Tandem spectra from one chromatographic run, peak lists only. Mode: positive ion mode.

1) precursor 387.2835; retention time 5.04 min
<pre>
	93.0677;0.13
	95.0838;0.15
	105.0664;0.19
	107.0835;0.29
	115.0728;0.14
	119.0828;0.32
	121.0977;0.14
	131.0827;0.12
	133.0986;0.25
	135.1147;0.13
	143.0823;0.13
	145.0979;0.43
	147.1146;0.27
	157.0974;0.23
	159.1147;0.40
	161.1290;0.15
	171.1149;0.24
	173.1300;0.14
	175.1097;0.12
	177.1229;0.11
	183.1146;0.17
	185.1274;0.29
	187.1450;0.20
	197.1287;0.13
	199.1439;0.39
	211.1432;0.18
	213.1607;0.43
	227.1377;0.19
	227.1761;0.27
	254.2003;0.25
	259.1654;0.14
	261.1810;0.13
	275.1974;0.18
	337.2511;0.15
	369.2720;1.00
	370.2776;0.32
</pre>

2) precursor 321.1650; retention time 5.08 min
<pre>
	137.0566;0.08
	137.0945;0.03
	139.1090;0.02
	147.0790;0.03
	151.0710;0.07
	165.0519;1.00
	165.0901;0.04
	166.0552;0.11
	167.0672;0.15
	175.0733;0.03
	189.0858;0.02
	191.0658;0.06
	201.0890;0.03
	203.1027;0.03
	205.0813;0.18
	206.0828;0.04
	207.0585;0.04
	219.0985;0.04
	221.0789;0.04
	275.1708;0.03
	285.1435;0.03
	303.1581;0.03
	305.2523;0.08
</pre>

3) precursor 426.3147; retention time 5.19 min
<pre>
	105.0690;0.03
	107.0839;0.07
	119.0831;0.06
	121.0993;0.04
	133.0981;0.07
	145.0981;0.07
	147.1137;0.17
	159.1144;0.10
	161.1292;0.13
	173.1280;0.03
	185.1295;0.04
	195.1347;0.03
	199.1447;0.06
	207.1333;0.09
	211.1446;0.08
	213.1600;0.10
	223.1644;0.04
	225.1592;0.04
	227.1745;0.03
	229.1547;0.05
	231.1699;0.09
	245.1486;0.09
	247.1651;0.16
	259.1658;0.07
	261.1800;0.10
	273.1820;0.03
	319.2358;0.03
	335.2304;0.04
	337.2480;0.07
	353.2428;0.10
	355.2578;1.00
	356.2610;0.29
	371.2529;0.25
	372.2557;0.08
	373.2675;0.49
	374.2719;0.13
</pre>

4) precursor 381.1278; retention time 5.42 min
<pre>
	79.0551;0.02
	107.0473;0.77
	108.0496;0.06
	121.0258;0.03
	139.0362;0.23
	141.0157;0.03
	153.0176;0.03
	159.0761;0.02
	163.0353;0.24
	164.0409;0.05
	165.0160;0.32
	169.0481;0.05
	181.0464;1.00
	182.0509;0.09
	183.0240;0.03
	193.0452;0.11
	269.0764;0.07
	273.0722;0.05
	275.0878;0.05
	285.0695;0.05
	287.0845;0.13
	288.0902;0.02
</pre>

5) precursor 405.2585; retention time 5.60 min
<pre>
	95.0839;0.15
	123.0786;0.14
	133.0993;0.23
	143.0822;0.30
	145.0983;0.28
	147.1143;0.22
	157.0987;0.32
	159.1143;0.18
	169.0985;0.22
	171.1137;0.20
	173.1308;0.17
	175.1092;0.15
	183.1137;0.29
	185.1296;0.21
	197.1285;0.35
	199.1456;0.27
	209.1296;0.31
	211.1445;0.21
	223.1437;0.18
	225.1601;0.43
	227.1391;0.48
	235.1440;0.47
	249.1577;0.14
	253.1545;0.35
	259.1652;0.24
	261.1604;0.14
	267.1715;0.15
	311.1948;0.20
	317.2219;0.49
	325.2100;0.18
	335.2326;1.00
	336.2370;0.26
	353.2419;0.57
	354.2469;0.15
	367.2591;0.51
	385.2680;0.16
</pre>

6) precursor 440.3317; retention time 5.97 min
<pre>
	107.0841;0.02
	109.0985;0.02
	115.0735;0.03
	119.0831;0.03
	133.0989;0.04
	135.1138;0.03
	145.1001;0.06
	147.1141;0.04
	159.1143;0.06
	161.1299;0.04
	185.1273;0.02
	199.1448;0.06
	209.1305;0.03
	211.1433;0.03
	213.1607;0.10
	215.1773;0.03
	227.1393;0.08
	227.1748;0.06
	229.1553;0.03
	241.1908;0.04
	254.1973;0.02
	259.1649;0.05
	261.1806;0.03
	275.1950;0.04
	287.1979;0.03
	299.2545;0.03
	319.2383;0.06
	337.2486;0.11
	338.2500;0.02
	369.2739;1.00
	370.2778;0.24
	371.2790;0.04
	385.2674;0.03
	387.2852;0.11
	388.2881;0.04
	429.2255;0.03
</pre>

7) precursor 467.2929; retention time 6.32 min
<pre>
	149.0994;0.03
	151.0715;0.07
	175.1104;0.03
	325.2615;0.04
	465.2731;0.09
	467.2917;1.00
</pre>

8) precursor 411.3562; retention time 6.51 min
<pre>
	146.0685;0.05
	149.0941;0.95
	149.1342;0.05
	150.0973;0.12
	163.1098;0.05
	174.1017;0.11
	175.1091;0.35
	188.1044;0.05
	189.1244;1.00
	190.1267;0.11
	203.1387;0.11
	215.1392;0.06
	353.1815;0.05
	411.3536;0.11
</pre>

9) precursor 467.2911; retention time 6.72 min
<pre>
	109.1010;0.19
	135.1138;0.12
	149.0947;1.00
	150.0968;0.15
	189.1255;0.27
</pre>

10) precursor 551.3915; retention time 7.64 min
<pre>
	81.0691;0.02
	95.0843;0.04
	109.0996;0.02
	112.0267;0.03
	123.1174;0.03
	130.9997;0.15
	133.0982;0.02
	135.1154;0.02
	147.1150;0.02
	149.0100;0.20
	161.1303;0.02
	167.0203;0.09
	197.1177;0.29
	198.1181;0.02
	206.1220;0.26
	223.0447;0.03
	243.1409;0.15
	245.2233;0.02
	263.2357;0.08
	264.2348;0.02
	319.1917;0.13
	320.1967;0.03
	337.2021;0.67
	337.2707;0.06
	338.2043;0.15
	338.2713;0.02
	339.2088;0.02
	341.1922;0.02
	355.2125;0.08
	374.2545;1.00
	374.7562;0.51
	375.2572;0.15
	375.7613;0.03
	376.2502;0.02
	393.2263;0.06
	394.2329;0.02
</pre>

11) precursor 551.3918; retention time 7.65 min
<pre>
	95.0849;0.08
	107.0825;0.02
	109.0991;0.03
	112.0260;0.02
	121.1000;0.02
	123.1152;0.04
	131.0005;0.17
	133.1000;0.03
	135.1158;0.03
	147.1159;0.02
	149.0103;0.26
	161.1302;0.02
	163.1463;0.02
	167.0209;0.10
	175.1458;0.02
	197.1176;0.36
	206.1221;0.37
	223.0480;0.05
	243.1409;0.16
	244.1440;0.02
	263.2349;0.08
	264.2377;0.03
	319.1923;0.17
	320.1936;0.04
	337.2023;0.84
	337.2696;0.06
	338.2046;0.15
	339.2085;0.02
	355.2121;0.11
	356.2169;0.02
	374.2552;1.00
	374.7567;0.53
	375.2590;0.14
	375.7574;0.03
	376.2545;0.02
	393.2308;0.06
</pre>

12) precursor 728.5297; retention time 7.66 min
<pre>
	197.1169;0.05
	206.1224;0.05
	243.1408;0.04
	319.1937;0.01
	337.2021;0.05
	374.2545;0.47
	374.7563;0.25
	375.2578;0.07
	375.7584;0.01
	376.2519;0.01
	377.2632;1.00
	378.2662;0.15
	379.2700;0.01
	393.2283;0.01
</pre>

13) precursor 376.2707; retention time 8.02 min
<pre>
	83.0844;0.04
	93.0196;0.10
	93.0687;0.08
	95.0851;0.13
	97.1016;0.05
	109.0988;0.06
	112.0270;0.44
	121.0314;0.16
	121.0993;0.19
	123.1154;0.05
	130.9995;0.20
	135.1183;0.09
	149.0106;0.32
	163.1500;0.05
	165.1616;0.05
	167.0204;0.12
	223.0461;0.33
	244.1459;0.06
	247.2366;0.11
	265.2510;0.24
	321.2094;0.20
	322.2057;0.04
	339.2183;1.00
	339.2870;0.10
	340.2228;0.16
	357.2250;0.36
	358.2372;0.09
</pre>

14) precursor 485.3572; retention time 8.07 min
<pre>
	165.0864;0.04
	321.2750;0.27
	322.2799;0.12
	483.3333;0.12
	485.3556;1.00
</pre>

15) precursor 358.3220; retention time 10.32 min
<pre>
	161.0994;0.05
	203.1411;0.15
	205.1557;0.05
	217.1596;0.10
	219.1735;1.00
	220.1750;0.15
	273.2217;0.15
	274.2226;0.04
	341.2774;0.04
	343.2970;0.16
</pre>

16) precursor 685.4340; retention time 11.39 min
<pre>
	158.9628;0.02
	685.4344;1.00
</pre>

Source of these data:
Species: Mus musculus
Instrument: impact
This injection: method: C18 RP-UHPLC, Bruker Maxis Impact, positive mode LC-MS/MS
